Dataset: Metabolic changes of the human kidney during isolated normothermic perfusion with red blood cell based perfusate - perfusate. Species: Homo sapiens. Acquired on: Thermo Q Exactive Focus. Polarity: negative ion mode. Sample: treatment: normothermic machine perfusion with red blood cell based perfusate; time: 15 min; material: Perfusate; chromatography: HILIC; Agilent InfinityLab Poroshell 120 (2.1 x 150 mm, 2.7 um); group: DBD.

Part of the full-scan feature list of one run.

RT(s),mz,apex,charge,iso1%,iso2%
765,201.412,7.9e4,-,-,-
765,272.958,5.2e4,-,-,-
765,474.046,5.0e4,-,-,-
765,287.396,4.0e4,-,-,-
765,119.947,3.7e4,-,-,-
765,82.003,1.1e5,-,-,-
765,281.248,5.3e4,-,-,-
765,190.955,4.9e4,-,-,-
765,428.931,4.2e4,-,-,-
766,140.982,1.2e5,-,-,-
766,171.027,6.1e4,-,-,-
766,272.922,5.1e4,-,-,-
766,174.907,4.4e4,-,-,-
766,141.055,7.8e4,-,-,-
766,224.095,6.6e4,-,-,-
766,76.979,6.2e4,-,-,-
766,408.866,5.4e4,-,-,-
766,221.104,3.4e4,-,-,-
767,175.017,2.3e5,-,-,-
767,132.868,7.6e4,-,-,-
767,175.005,5.4e4,-,-,-
767,311.167,4.0e4,-,-,-
767,364.902,3.8e4,-,-,-
767,396.911,3.5e4,-,-,-
767,188.939,2.2e5,-,-,-
767,206.950,3.4e4,-,-,-
768,117.055,3.4e4,-,-,-
768,88.040,4.1e4,-,-,-
768,177.983,5.7e4,-,-,-
769,336.890,6.5e4,-,-,-
769,173.957,4.2e4,-,-,-
769,280.920,2.5e5,-,-,-
769,138.999,3.8e4,-,-,-
769,169.011,3.7e4,-,-,-
769,118.004,3.6e4,-,-,-
769,444.951,3.3e4,-,-,-
769,134.865,5.8e4,-,-,-
769,311.085,5.3e4,-,-,-
769,354.891,4.3e4,-,-,-
769,253.217,4.1e4,-,-,-
770,314.908,2.0e5,-,-,-
770,198.965,1.4e5,-,-,-
770,254.960,4.2e4,-,-,-
770,287.397,4.1e4,-,-,-
771,98.967,6.0e4,-,-,-
771,158.969,5.3e4,-,-,-
771,254.897,4.6e4,-,-,-
771,293.175,3.9e4,-,-,-
771,288.082,5.0e4,-,-,-
771,119.000,4.6e4,-,-,-
771,151.040,4.2e4,-,-,-
771,178.980,4.1e4,-,-,-
771,232.915,5.4e4,-,-,-
771,138.936,4.1e4,-,-,-
771,147.049,3.9e4,-,-,-
772,254.371,4.3e4,-,-,-
772,474.045,4.1e4,-,-,-
772,293.926,3.8e4,-,-,-
772,175.017,2.5e5,-,-,-
772,392.042,6.6e4,-,-,-
772,659.985,5.8e4,-,-,-
772,236.971,3.8e4,-,-,-
773,197.011,6.5e4,-,-,-
773,317.976,4.3e4,-,-,-
773,169.086,4.1e4,-,-,-
773,138.999,3.3e4,-,-,-
773,274.887,3.2e4,-,-,-
773,486.020,5.0e4,-,-,-
773,141.063,2.1e5,-,-,-
773,703.950,3.7e4,-,-,-
774,174.894,2.6e5,-,-,-
774,143.071,6.3e4,-,-,-
774,134.973,1.3e5,-,-,-
774,197.055,5.2e4,-,-,-
774,152.035,3.7e4,-,-,-
775,140.973,3.0e5,-,-,-
775,287.081,2.0e5,-,-,-
775,229.119,8.8e4,-,-,-
775,194.409,6.9e4,-,-,-
775,681.967,4.5e4,-,-,-
775,172.088,3.9e4,-,-,-
775,125.900,3.6e4,-,-,-
775,185.154,3.4e4,-,-,-
775,143.034,3.2e4,-,-,-
775,166.022,1.8e5,-,-,-
775,214.910,3.6e4,-,-,-
776,141.060,1.9e5,-,-,-
776,151.040,3.7e4,-,-,-
776,133.014,3.1e5,-,-,-
776,570.848,1.6e5,-,-,-
776,485.026,6.6e4,-,-,-
776,132.030,5.0e4,-,-,-
776,178.963,4.5e4,-,-,-
776,189.040,3.7e4,-,-,-
776,187.072,3.3e4,-,-,-
776,235.953,5.1e4,-,-,-
776,290.107,3.8e4,-,-,-
777,174.896,2.8e5,-,-,-
777,247.990,1.9e5,-,-,-
777,157.050,1.3e5,-,-,-
777,158.046,8.9e4,-,-,-
777,162.041,7.2e4,-,-,-
777,197.013,5.4e4,-,-,-
777,311.168,4.1e4,-,-,-
777,149.108,3.2e4,-,-,-
777,161.045,2.5e5,-,-,-
777,239.016,1.2e5,-,-,-
777,189.077,8.5e4,-,-,-
777,103.003,7.4e4,-,-,-
777,164.011,5.2e4,-,-,-
777,344.319,4.0e4,-,-,-
777,354.891,3.3e4,-,-,-
777,205.071,4.8e4,-,-,-
777,284.919,4.1e4,-,-,-
777,116.035,3.7e4,-,-,-
778,289.103,2.8e5,-,-,-
778,174.040,3.5e4,-,-,-
778,163.024,1.1e5,-,-,-
778,190.035,7.3e4,-,-,-
778,191.055,6.6e4,-,-,-
778,316.044,6.0e4,-,-,-
778,119.000,5.1e4,-,-,-
778,145.050,3.9e4,-,-,-
778,343.819,3.7e4,-,-,-
778,130.060,3.7e4,-,-,-
778,177.040,1.4e5,-,-,-
778,122.033,3.8e4,-,-,-
778,161.108,3.6e4,-,-,-
779,115.007,2.7e5,-,-,-
779,370.060,1.7e5,-,-,-
779,111.009,1.4e5,-,-,-
779,125.900,3.7e4,-,-,-
779,141.063,1.4e5,-,-,-
779,201.025,7.1e4,-,-,-
779,287.397,5.8e4,-,-,-
779,141.052,4.1e4,-,-,-
779,158.127,3.2e4,-,-,-
779,205.035,1.4e5,-,-,-
780,94.990,1.0e5,-,-,-
780,100.009,9.3e4,-,-,-
780,174.907,5.6e4,-,-,-
780,307.876,3.5e4,-,-,-
780,201.123,3.4e4,-,-,-
781,174.012,6.2e4,-,-,-
781,444.076,3.5e4,-,-,-
781,467.015,3.4e4,-,-,-
781,308.060,1.3e5,-,-,-
781,270.061,4.6e4,-,-,-
781,293.088,3.9e4,-,-,-
781,117.019,1.0e5,-,-,-
782,149.009,6.0e4,-,-,-
782,292.086,1.9e5,-,-,-
782,151.040,4.9e4,-,-,-
782,141.061,1.6e5,-,-,-
782,165.040,8.7e4,-,-,-
782,76.979,4.5e4,-,-,-
783,123.021,1.2e5,-,-,-
783,80.974,2.4e5,-,-,-
783,175.021,6.8e4,-,-,-
783,174.893,2.6e5,-,-,-
783,140.971,1.4e5,-,-,-
783,172.901,7.8e4,-,-,-
784,548.866,2.2e5,-,-,-
784,193.023,1.1e5,-,-,-
784,172.088,3.9e4,-,-,-
784,196.903,3.6e4,-,-,-
784,140.987,6.9e4,-,-,-
784,76.970,4.9e4,-,-,-
784,207.014,3.9e4,-,-,-
785,388.876,7.4e4,-,-,-
785,175.018,2.9e5,-,-,-
785,85.029,6.5e4,-,-,-
785,202.035,4.0e4,-,-,-
786,141.062,1.4e5,-,-,-
786,140.972,1.3e5,-,-,-
786,305.875,6.8e4,-,-,-
787,78.958,3.1e5,-,-,-
787,209.030,5.1e4,-,-,-
787,156.895,4.0e4,-,-,-
788,175.005,6.1e4,-,-,-
788,185.154,3.4e4,-,-,-
788,156.893,4.4e4,-,-,-
789,78.959,2.2e5,-,-,-
789,123.902,1.2e5,-,-,-
789,193.911,5.8e4,-,-,-
789,605.955,4.6e4,-,-,-
789,125.900,4.5e4,-,-,-
789,119.069,5.4e4,-,-,-
789,216.853,1.3e5,-,-,-
791,116.071,4.8e4,-,-,-
792,140.973,9.5e4,-,-,-
792,125.900,4.3e4,-,-,-
792,76.979,4.0e4,-,-,-
792,148.096,3.5e4,-,-,-
792,201.123,3.5e4,-,-,-
794,115.007,2.5e5,1,7,-
794,175.005,6.5e4,-,-,-
794,140.986,5.4e4,-,-,-
794,172.088,3.6e4,-,-,-
795,125.900,4.7e4,-,-,-
795,272.933,1.6e5,-,-,-
795,463.044,1.4e5,-,-,-
796,200.953,1.0e5,-,-,-
797,115.007,2.4e5,-,-,-
797,467.047,7.2e4,-,-,-
797,533.067,4.6e4,-,-,-
798,140.971,6.9e4,-,-,-
798,76.970,5.4e4,-,-,-
799,96.986,3.2e4,-,-,-
799,175.018,2.7e5,-,-,-
799,141.061,6.7e4,-,-,-
799,119.069,5.2e4,-,-,-
800,78.958,3.0e5,-,-,-
800,196.915,5.0e4,-,-,-
800,76.979,3.7e4,-,-,-
800,96.977,5.8e4,-,-,-
800,276.886,5.4e4,-,-,-
801,444.031,2.4e5,-,-,-
801,175.020,2.2e5,-,-,-
801,111.008,8.8e4,-,-,-
801,140.973,5.4e4,-,-,-
801,174.907,5.0e4,-,-,-
801,156.895,3.9e4,-,-,-
801,125.900,3.9e4,-,-,-
801,78.958,2.5e5,-,-,-
801,141.062,5.7e4,-,-,-
802,352.924,1.9e5,-,-,-
802,406.840,4.0e4,-,-,-
802,174.893,2.4e5,-,-,-
802,464.036,1.5e5,-,-,-
803,196.914,5.5e4,-,-,-
803,351.923,2.0e5,-,-,-
803,445.033,5.0e4,-,-,-
804,175.020,2.2e5,-,-,-
804,119.070,4.3e4,-,-,-
804,526.884,2.7e5,-,-,-
804,136.991,5.6e4,-,-,-
805,125.900,3.9e4,-,-,-
806,140.986,5.7e4,-,-,-
807,111.008,1.0e5,-,-,-
807,125.900,4.1e4,-,-,-
807,88.988,2.3e5,-,-,-
807,98.972,3.9e4,-,-,-
807,140.972,5.3e4,-,-,-
808,174.895,2.6e5,-,-,-
808,119.000,4.9e4,-,-,-
808,78.958,2.6e5,-,-,-
808,115.007,2.6e5,-,-,-
808,175.016,1.5e5,-,-,-
810,76.979,3.4e4,-,-,-
810,123.021,9.1e4,-,-,-
811,175.005,5.2e4,-,-,-
811,96.977,5.6e4,-,-,-
811,199.957,3.5e4,-,-,-
812,96.960,4.1e4,-,-,-
812,174.899,6.5e4,-,-,-
813,78.959,2.6e5,-,-,-
813,115.007,2.3e5,1,6,-
813,119.001,5.0e4,-,-,-
813,140.972,4.4e4,-,-,-
813,174.894,2.5e5,-,-,-
813,96.977,5.0e4,-,-,-
814,175.018,2.3e5,-,-,-
814,141.062,4.0e4,-,-,-
815,125.900,3.9e4,-,-,-
815,84.009,6.8e4,-,-,-
815,85.029,5.7e4,-,-,-
816,96.977,6.4e4,-,-,-
817,185.154,3.5e4,-,-,-
817,115.007,2.3e5,-,-,-
819,78.958,2.8e5,-,-,-
819,119.069,5.1e4,-,-,-
821,119.070,5.1e4,-,-,-
821,185.118,3.2e4,-,-,-
821,181.071,3.2e4,-,-,-
822,115.007,2.4e5,-,-,-
822,76.970,5.9e4,-,-,-
822,130.060,3.5e4,-,-,-
823,175.020,1.9e5,-,-,-
823,85.029,5.7e4,-,-,-
824,140.986,5.9e4,-,-,-
824,125.900,4.6e4,-,-,-
824,76.979,4.3e4,-,-,-
824,175.006,3.7e4,-,-,-
825,272.924,1.1e5,-,-,-
825,256.947,6.6e4,-,-,-
826,174.907,4.9e4,-,-,-
826,125.900,4.5e4,-,-,-
827,78.958,2.4e5,-,-,-
827,140.972,3.9e4,-,-,-
827,125.900,3.6e4,-,-,-
828,174.893,1.8e5,-,-,-
828,123.021,8.3e4,-,-,-
828,175.006,5.2e4,-,-,-
828,130.060,3.6e4,-,-,-
829,196.914,6.6e4,-,-,-
829,125.900,4.4e4,-,-,-
830,134.973,5.6e4,-,-,-
830,78.958,2.2e5,-,-,-
831,175.020,1.9e5,-,-,-
831,78.958,2.7e5,-,-,-
831,123.021,9.4e4,-,-,-
832,115.007,2.3e5,-,-,-
833,78.958,2.5e5,-,-,-
833,156.895,3.5e4,-,-,-
834,76.979,3.2e4,-,-,-
834,174.894,2.3e5,-,-,-
834,332.909,9.5e4,-,-,-
835,174.891,9.3e4,-,-,-
835,96.977,6.0e4,-,-,-
835,130.060,3.2e4,-,-,-
835,80.974,1.7e5,-,-,-
836,125.900,4.3e4,-,-,-
838,216.853,2.0e5,-,-,-
838,88.988,1.9e5,-,-,-
838,294.831,5.1e4,-,-,-
838,217.853,3.7e4,-,-,-
838,175.019,2.2e5,-,-,-
839,78.958,2.5e5,-,-,-
841,78.958,2.2e5,-,-,-
842,96.977,7.5e4,-,-,-
843,174.895,2.2e5,-,-,-
844,115.007,2.4e5,-,-,-
845,78.958,2.5e5,-,-,-
846,140.972,3.4e4,-,-,-
846,76.970,5.5e4,-,-,-
847,96.977,6.9e4,-,-,-
847,78.958,2.5e5,-,-,-
847,175.017,2.1e5,-,-,-
849,175.004,3.7e4,-,-,-
849,125.900,4.5e4,-,-,-
850,175.019,2.2e5,-,-,-
850,76.970,5.4e4,-,-,-
850,141.062,3.4e4,-,-,-
852,175.016,1.7e5,-,-,-
852,125.900,3.3e4,-,-,-
852,76.970,5.4e4,-,-,-
853,96.977,7.1e4,-,-,-
855,175.005,4.9e4,-,-,-
856,125.900,5.0e4,-,-,-
856,140.986,6.7e4,-,-,-
857,174.893,2.1e5,-,-,-
858,78.958,2.5e5,-,-,-
859,174.893,1.9e5,-,-,-
860,76.970,5.6e4,-,-,-
860,118.999,4.5e4,-,-,-
860,125.900,3.7e4,-,-,-
861,78.958,2.3e5,-,-,-
861,175.005,3.4e4,-,-,-
862,96.977,6.7e4,-,-,-
862,84.009,5.8e4,-,-,-
862,175.017,2.2e5,-,-,-
862,125.900,3.9e4,-,-,-
863,129.019,2.8e5,-,-,-
864,175.018,2.1e5,-,-,-
864,119.069,5.3e4,-,-,-
864,84.009,5.0e4,-,-,-
864,125.900,4.2e4,-,-,-
865,78.958,2.2e5,-,-,-
866,76.970,5.3e4,-,-,-
867,78.958,2.2e5,-,-,-
868,175.020,1.8e5,-,-,-
869,88.988,1.9e5,-,-,-
869,118.999,4.2e4,-,-,-
870,174.893,2.0e5,-,-,-
870,274.915,3.6e4,-,-,-
870,115.007,2.3e5,-,-,-
870,217.853,1.5e5,-,-,-
870,214.859,7.3e4,-,-,-
870,125.900,4.6e4,-,-,-
871,294.831,1.2e5,-,-,-
874,96.977,8.0e4,-,-,-
874,175.005,4.3e4,-,-,-
874,125.900,3.8e4,-,-,-
874,136.991,6.0e4,-,-,-
875,175.015,4.6e4,-,-,-
875,84.009,5.1e4,-,-,-
876,78.958,2.2e5,-,-,-
877,175.019,1.9e5,-,-,-
877,96.977,7.1e4,-,-,-
877,125.900,4.0e4,-,-,-
878,78.959,1.5e5,-,-,-
878,174.893,1.9e5,-,-,-
878,118.999,4.4e4,-,-,-
879,174.908,3.8e4,-,-,-
880,78.958,2.1e5,-,-,-
880,96.977,6.6e4,-,-,-
880,117.056,3.5e4,-,-,-
880,115.003,3.2e4,-,-,-
881,115.007,2.3e5,-,-,-
881,78.958,2.0e5,-,-,-
881,76.970,4.9e4,-,-,-
881,175.020,1.6e5,-,-,-
882,175.018,2.0e5,-,-,-
882,119.069,5.4e4,-,-,-
883,174.896,1.6e5,-,-,-
884,175.019,1.7e5,-,-,-
884,98.967,4.5e4,-,-,-
884,76.970,5.4e4,-,-,-
885,78.958,2.1e5,-,-,-
